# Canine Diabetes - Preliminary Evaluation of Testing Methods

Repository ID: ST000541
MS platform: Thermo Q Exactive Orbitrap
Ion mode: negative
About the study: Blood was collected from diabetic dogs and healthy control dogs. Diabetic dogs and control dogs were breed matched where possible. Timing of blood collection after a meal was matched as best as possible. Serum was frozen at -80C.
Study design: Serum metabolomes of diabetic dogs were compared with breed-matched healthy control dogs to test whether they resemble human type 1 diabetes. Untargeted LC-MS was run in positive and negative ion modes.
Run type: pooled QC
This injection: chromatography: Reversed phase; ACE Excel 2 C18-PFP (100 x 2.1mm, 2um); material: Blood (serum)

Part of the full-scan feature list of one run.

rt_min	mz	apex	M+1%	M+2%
15.91	324.8338	3.4e4	-	-
15.91	219.8533	6.2e4	-	-
15.91	90.0093	5.9e4	-	-
15.91	258.8450	3.4e4	-	-
15.91	80.0249	3.3e4	-	-
15.92	252.9032	8.5e4	-	-
15.92	318.7788	5.3e4	-	-
15.93	142.9240	3.6e4	-	-
15.93	109.0042	3.5e4	-	-
15.94	120.0203	5.1e4	-	-
15.94	184.0626	4.6e4	-	-
15.94	122.0360	1.6e5	-	-
15.94	157.0518	1.4e5	-	-
15.94	194.9735	1.1e5	-	-
15.94	149.0465	9.7e4	-	-
15.94	171.0675	8.7e4	-	-
15.94	159.0674	7.8e4	-	-
15.94	155.0363	5.6e4	-	-
15.94	138.0672	5.5e4	-	-
15.94	158.0470	5.4e4	-	-
15.94	119.0248	4.9e4	-	-
15.94	191.0572	4.8e4	-	-
15.94	161.0467	4.7e4	-	-
15.94	198.0785	4.6e4	-	-
15.94	175.0624	4.5e4	-	-
15.94	160.0517	4.4e4	-	-
15.94	125.0357	4.0e4	-	-
15.94	134.0725	3.8e4	-	-
15.94	210.0784	3.7e4	-	-
15.94	121.0405	3.3e4	-	-
15.96	83.9301	3.4e4	-	-
15.96	117.0602	9.1e4	-	-
15.96	90.0093	8.7e4	-	-
15.97	98.9389	2.1e5	-	-
15.97	116.7982	6.7e4	-	-
15.97	221.8490	3.4e4	-	-
15.99	90.0093	4.9e4	-	-
15.99	95.0249	3.4e4	-	-
16.00	144.0565	3.3e4	-	-
16.00	121.0520	1.0e5	-	-
16.00	194.9735	8.7e4	-	-
16.00	172.0629	6.1e4	-	-
16.00	147.0675	5.9e4	-	-
16.00	186.0784	5.7e4	-	-
16.00	191.0572	4.9e4	-	-
16.00	150.0671	4.9e4	-	-
16.00	134.0724	4.6e4	-	-
16.00	196.9718	3.8e4	-	-
16.01	159.0675	7.3e4	-	-
16.01	169.0518	3.5e4	-	-
16.02	116.7951	9.5e4	-	-
16.02	119.9469	3.4e4	-	-
16.03	117.0612	1.0e5	-	-
16.03	112.9987	9.3e4	-	-
16.03	110.0359	2.6e5	-	-
16.03	205.9661	1.7e5	6	-
16.03	148.0517	9.7e4	-	-
16.03	108.0202	8.2e4	-	-
16.03	123.0564	7.6e4	-	-
16.03	138.0671	7.4e4	-	-
16.03	161.0467	5.4e4	-	-
16.03	150.0672	5.4e4	-	-
16.03	196.9718	4.7e4	-	-
16.03	82.0406	4.0e4	-	-
16.03	82.0294	3.9e4	-	-
16.03	140.0466	3.9e4	-	-
16.03	164.0464	3.9e4	-	-
16.03	125.0358	3.7e4	-	-
16.03	190.0733	3.6e4	-	-
16.03	97.0406	3.3e4	-	-
16.04	133.0519	1.3e5	-	-
16.04	122.0360	1.3e5	-	-
16.04	90.0093	1.2e5	-	-
16.04	132.0566	1.2e5	-	-
16.04	104.0252	6.5e4	-	-
16.04	159.0674	5.9e4	-	-
16.04	175.0623	5.4e4	-	-
16.04	147.0675	5.3e4	-	-
16.04	186.0784	5.1e4	-	-
16.04	95.0248	5.1e4	-	-
16.04	191.0572	4.8e4	-	-
16.04	144.0566	3.8e4	-	-
16.04	184.0630	3.6e4	-	-
16.04	202.0733	3.3e4	-	-
16.05	83.9301	3.8e4	-	-
16.07	174.8635	1.3e5	-	-
16.08	90.0093	9.2e4	-	-
16.08	104.0251	7.0e4	-	-
16.08	254.8517	5.6e4	-	-
16.08	125.0358	3.4e4	-	-
16.09	172.0629	5.4e4	-	-
16.09	135.0311	3.4e4	-	-
16.10	116.9623	1.5e5	-	-
16.11	286.8409	8.8e4	-	-
16.12	116.8947	1.5e5	-	-
16.13	116.9621	1.5e5	-	-
16.13	90.9331	1.1e5	-	-
16.14	82.9714	4.5e4	-	-
16.15	117.0628	4.1e4	-	-
16.15	117.0600	6.8e4	-	-
16.17	144.0316	3.6e4	-	-
16.17	120.0203	4.8e4	-	-
16.17	161.0467	4.5e4	-	-
16.17	202.0731	3.3e4	-	-
16.17	116.9617	1.4e5	-	-
16.18	90.0093	9.0e4	-	-
16.18	134.0724	4.1e4	-	-
16.20	196.9718	4.0e4	-	-
16.21	184.0627	3.5e4	-	-
16.21	117.0598	8.2e4	-	-
16.21	137.9668	3.7e4	-	-
16.22	116.9621	1.4e5	-	-
16.22	116.7952	8.1e4	-	-
16.22	90.0093	1.0e5	-	-
16.22	104.0251	7.3e4	-	-
16.22	95.0248	5.3e4	-	-
16.22	164.0465	3.5e4	-	-
16.22	121.0405	3.4e4	-	-
16.22	80.0249	3.4e4	-	-
16.23	116.7983	4.3e4	-	-
16.24	116.8954	1.4e5	-	-
16.24	150.0671	4.8e4	-	-
16.24	155.0364	4.6e4	-	-
16.24	169.0520	3.6e4	-	-
16.24	144.0565	3.5e4	-	-
16.24	187.0622	3.5e4	-	-
16.24	177.0782	3.4e4	-	-
16.25	533.1817	5.3e4	47	-
16.25	872.5654	3.3e4	-	-
16.26	117.0606	7.6e4	-	-
16.27	116.9617	1.5e5	-	-
16.28	116.7980	6.2e4	-	-
16.29	538.1274	3.8e4	27	-
16.29	207.9346	3.3e4	-	-
16.30	196.9718	4.7e4	-	-
16.30	190.0733	3.8e4	-	-
16.32	117.0600	7.0e4	-	-
16.32	879.5938	5.3e4	-	-
16.32	150.0671	4.2e4	-	-
16.32	116.7983	3.8e4	-	-
16.34	116.8939	1.3e5	-	-
16.35	90.0092	6.2e4	-	-
16.35	922.4907	1.3e5	-	-
16.36	176.8590	5.5e4	-	-
16.38	120.0203	6.5e4	-	-
16.38	161.0467	6.1e4	-	-
16.38	187.0624	5.0e4	-	-
16.38	214.0733	4.5e4	-	-
16.38	189.0779	4.2e4	-	-
16.38	213.0892	3.7e4	-	-
16.38	120.0567	2.1e5	11	-
16.38	136.0515	2.0e5	-	-
16.38	163.0625	2.0e5	-	-
16.38	122.0360	1.9e5	-	-
16.38	157.0518	1.8e5	4	-
16.38	205.9371	1.8e5	-	-
16.38	132.0566	1.7e5	-	-
16.38	118.0409	1.6e5	-	-
16.38	124.0516	1.4e5	-	-
16.38	121.0520	1.4e5	-	-
16.38	134.0359	1.3e5	-	-
16.38	148.0517	1.3e5	-	-
16.38	194.9734	1.2e5	-	-
16.38	149.0466	1.0e5	-	-
16.38	107.0250	1.0e5	-	-
16.38	171.0674	9.2e4	-	-
16.38	159.0675	9.1e4	-	-
16.38	186.0784	9.0e4	-	-
16.38	108.0202	8.4e4	-	-
16.38	138.0671	8.0e4	-	-
16.38	104.0251	7.7e4	-	-
16.38	172.0629	7.5e4	-	-
16.38	175.0625	7.3e4	-	-
16.38	147.0674	7.2e4	-	-
16.38	90.0092	6.7e4	-	-
16.38	198.0783	6.7e4	-	-
16.38	150.0671	6.5e4	-	-
16.38	134.0724	6.3e4	-	-
16.38	184.0628	6.0e4	-	-
16.38	155.0363	5.4e4	-	-
16.38	191.0573	5.3e4	-	-
16.38	202.0732	5.3e4	-	-
16.38	173.0827	5.2e4	-	-
16.38	144.0566	4.5e4	-	-
16.38	160.0515	4.2e4	-	-
16.38	162.0672	4.2e4	-	-
16.38	164.0465	4.2e4	-	-
16.38	160.0627	4.1e4	-	-
16.38	177.0782	4.1e4	-	-
16.38	125.0358	4.0e4	-	-
16.38	169.0519	4.0e4	-	-
16.38	82.0294	4.0e4	-	-
16.38	190.0734	3.9e4	-	-
16.38	173.0466	3.8e4	-	-
16.38	95.0249	3.5e4	-	-
16.38	121.0404	3.3e4	-	-
16.38	125.8999	1.2e5	-	-
16.38	123.0564	8.5e4	-	-
16.38	196.9718	6.0e4	-	-
16.38	158.0470	5.7e4	-	-
16.38	210.0783	4.2e4	-	-
16.38	180.9234	3.8e4	-	-
16.38	156.0565	3.7e4	-	-
16.38	111.0198	3.6e4	-	-
16.38	140.0467	3.4e4	-	-
16.39	221.8003	3.7e4	-	-
16.39	918.5475	6.6e4	-	-
16.40	207.9345	3.3e4	-	-
16.41	794.5554	3.4e4	-	-
16.41	876.5773	1.1e5	-	-
16.45	186.0783	8.8e4	-	-
16.45	147.0674	8.2e4	-	-
16.45	155.0363	6.8e4	-	-
16.45	198.0781	5.5e4	-	-
16.45	184.0628	5.0e4	-	-
16.45	202.0730	4.7e4	-	-
16.45	144.0567	4.7e4	-	-
16.45	196.9718	4.2e4	-	-
16.45	170.0468	4.2e4	-	-
16.45	162.0674	4.2e4	-	-
16.45	189.0780	4.1e4	-	-
16.45	169.0519	4.0e4	-	-
16.45	177.0781	3.9e4	-	-
16.45	225.0891	3.8e4	-	-
16.45	141.0206	3.3e4	-	-
16.45	146.0549	3.3e4	-	-
16.45	182.0475	3.3e4	-	-
16.45	144.0315	3.4e4	-	-
16.46	840.5298	4.5e4	-	-
16.48	116.7981	5.9e4	-	-
16.48	95.0248	4.3e4	-	-
16.48	90.0093	1.1e5	-	-
16.48	104.0251	7.5e4	-	-
16.50	878.5908	1.1e5	-	-
16.50	923.4935	9.0e4	-	-
16.50	123.9019	1.7e5	-	-
16.50	90.0093	8.6e4	-	-
16.50	155.0363	4.8e4	-	-
16.50	184.0626	4.4e4	-	-
16.50	144.0565	4.1e4	-	-
16.50	141.0207	3.7e4	-	-
16.50	196.9718	3.6e4	-	-
16.50	169.0518	3.3e4	-	-
16.50	80.0249	3.3e4	-	-
16.51	116.8951	1.4e5	-	-
16.51	117.0606	8.9e4	-	-
16.52	116.7946	6.2e4	-	-
16.53	90.0093	3.6e4	-	-
16.56	148.0516	1.1e5	-	-
16.56	186.0785	8.6e4	-	-
16.56	150.0671	7.1e4	-	-
16.56	138.0671	5.5e4	-	-
16.56	161.0466	4.9e4	-	-
16.56	198.0782	4.6e4	-	-
16.56	169.0520	4.3e4	-	-
16.56	144.0566	4.2e4	-	-
16.56	173.0826	3.9e4	-	-
16.56	210.0785	3.8e4	-	-
16.56	162.0673	3.7e4	-	-
16.56	161.0829	3.4e4	-	-
16.56	121.0404	3.3e4	-	-
16.58	98.9389	1.7e5	-	-
16.59	877.5810	5.9e4	-	-
16.59	116.7954	5.8e4	-	-
16.59	223.7982	5.2e4	-	-
16.61	116.7951	5.4e4	-	-
16.62	90.0093	5.7e4	-	-
16.62	117.0624	5.5e4	-	-
16.63	919.5510	4.1e4	-	-
16.63	148.0516	7.3e4	-	-
16.63	186.0785	6.3e4	-	-
16.63	159.0674	6.2e4	-	-
16.63	147.0674	5.2e4	-	-
16.63	172.0628	4.8e4	-	-
16.63	108.0202	4.6e4	-	-
16.63	150.0671	4.3e4	-	-
16.63	175.0623	4.2e4	-	-
16.63	134.0724	3.7e4	-	-
16.63	138.0670	3.7e4	-	-
16.63	161.0466	3.6e4	-	-
16.66	90.0093	4.5e4	-	-
16.66	240.0599	4.9e4	-	-
16.66	775.5978	3.8e4	-	-
16.67	92.0066	1.8e5	-	-
16.67	116.9615	1.6e5	-	-
16.67	354.8287	3.4e4	-	-
16.68	223.0280	4.4e4	-	-
16.69	104.0251	5.1e4	-	-
16.69	90.0092	4.6e4	-	-
16.69	108.0203	4.3e4	-	-
16.69	172.0629	4.2e4	-	-
16.69	159.0671	3.6e4	-	-
16.69	166.0403	3.6e4	-	-
16.69	655.1589	1.4e5	63	52
16.69	91.0216	5.6e4	-	-
16.69	144.0316	3.8e4	-	-
16.69	211.0462	3.4e4	-	-
16.70	112.9986	1.0e5	-	-
16.70	205.9661	6.1e4	-	-
16.73	877.5061	3.8e4	-	-
16.74	117.0606	8.7e4	-	-
16.74	899.5825	3.6e4	-	-
16.74	840.5295	3.5e4	-	-
16.74	116.7953	9.5e4	-	-
16.75	833.6077	8.6e4	-	-
16.75	116.7983	5.4e4	-	-
16.75	132.0565	4.7e4	-	-
16.75	121.0520	3.5e4	-	-
16.76	904.5295	4.1e4	-	-
16.76	150.9343	4.8e4	-	-
16.76	316.7793	3.7e4	-	-
16.78	284.8414	3.7e4	-	-
16.78	159.0672	3.5e4	-	-
16.79	903.5241	6.9e4	-	-
16.79	845.5659	4.6e4	-	-
16.80	163.0625	3.4e4	-	-
16.80	429.3041	3.4e4	-	-
16.81	93.0204	4.7e4	-	-
16.81	112.9986	1.3e5	-	-
16.82	118.9922	6.7e4	-	-
16.82	332.8464	4.2e4	-	-
16.82	794.5432	3.6e4	60	-
16.82	90.9804	3.3e4	-	-
16.83	83.9300	3.6e4	-	-
16.83	98.9065	3.5e4	-	-
16.84	98.9389	2.2e5	-	-
16.84	116.8947	1.5e5	-	-
16.84	196.9215	6.5e4	-	-
16.84	213.0151	1.3e5	-	-
16.84	150.9977	4.0e4	-	-
16.85	805.5790	2.4e5	-	-
16.85	119.9469	5.4e4	-	-
16.85	825.5483	3.8e4	-	-
16.85	92.9285	5.6e4	-	-
16.85	130.8779	4.3e4	-	-
16.86	167.8366	9.0e4	-	-
16.86	262.9112	7.5e4	-	-
16.86	846.5643	3.9e4	-	-
16.87	104.9287	1.1e5	-	-
16.87	169.8340	1.1e5	-	-
16.87	171.8314	6.1e4	-	-
16.87	900.5067	6.4e4	-	-
16.87	876.5034	6.6e4	-	-
16.87	116.7973	4.7e4	-	-
16.87	816.5778	4.3e4	-	-
16.88	102.9326	2.2e5	-	-
16.88	80.9743	1.4e5	-	-
16.88	155.8657	5.2e4	-	-
16.88	116.7944	4.5e4	-	-
16.88	264.8589	4.2e4	-	-
16.88	858.6118	3.6e4	-	-
16.88	114.0196	3.6e4	-	-
16.89	138.8601	9.9e4	-	-
16.89	117.0602	5.7e4	-	-
16.89	132.0566	4.5e4	-	-
16.89	100.0037	3.7e4	-	-
16.89	794.5403	3.9e4	-	-
16.89	342.8548	3.6e4	-	-
16.90	193.9324	4.7e4	-	-
16.90	89.0239	6.6e4	-	-
16.90	141.0669	4.3e4	-	-
16.91	328.9036	7.3e4	-	-
16.91	114.9901	6.3e4	-	-
16.91	794.5415	5.1e4	-	-
16.91	201.9061	5.0e4	-	-
16.91	170.9442	3.4e4	-	-
16.91	839.6020	4.9e4	-	-
16.92	196.0250	8.7e4	-	-
16.92	340.8592	4.8e4	-	-
16.92	250.8873	3.7e4	-	-
16.92	180.9234	3.3e4	-	-
16.92	121.9997	1.3e5	-	-
16.92	182.9885	7.6e4	-	-
16.92	82.9714	6.6e4	-	-
16.92	148.9387	1.0e5	-	-
16.92	838.6011	9.3e4	-	-
16.92	176.8841	8.6e4	-	-
16.92	208.8247	7.2e4	-	-
16.92	158.0470	5.1e4	-	-
16.92	166.0404	3.5e4	-	-
16.93	118.0409	8.8e4	-	-
16.93	144.0315	4.4e4	-	-
16.93	538.1272	3.5e4	-	-
16.93	119.9241	3.3e4	-	-
16.93	116.8961	1.5e5	-	-
16.93	875.4931	6.3e4	-	-
16.93	792.5302	6.2e4	-	-
16.93	184.8968	7.9e4	-	-
16.93	116.7955	5.3e4	-	-
16.93	210.8209	4.8e4	-	-
16.93	172.8709	3.7e4	-	-
16.94	89.0239	6.9e4	-	-
16.94	820.5613	6.0e4	-	-
16.94	93.0203	4.3e4	-	-
16.94	801.5483	6.7e4	-	-
16.95	832.6023	2.5e5	-	-
16.95	116.9641	1.1e5	-	-
16.95	806.5826	7.3e4	-	-
16.95	87.0083	1.1e5	-	-
16.95	872.5647	4.8e4	-	-
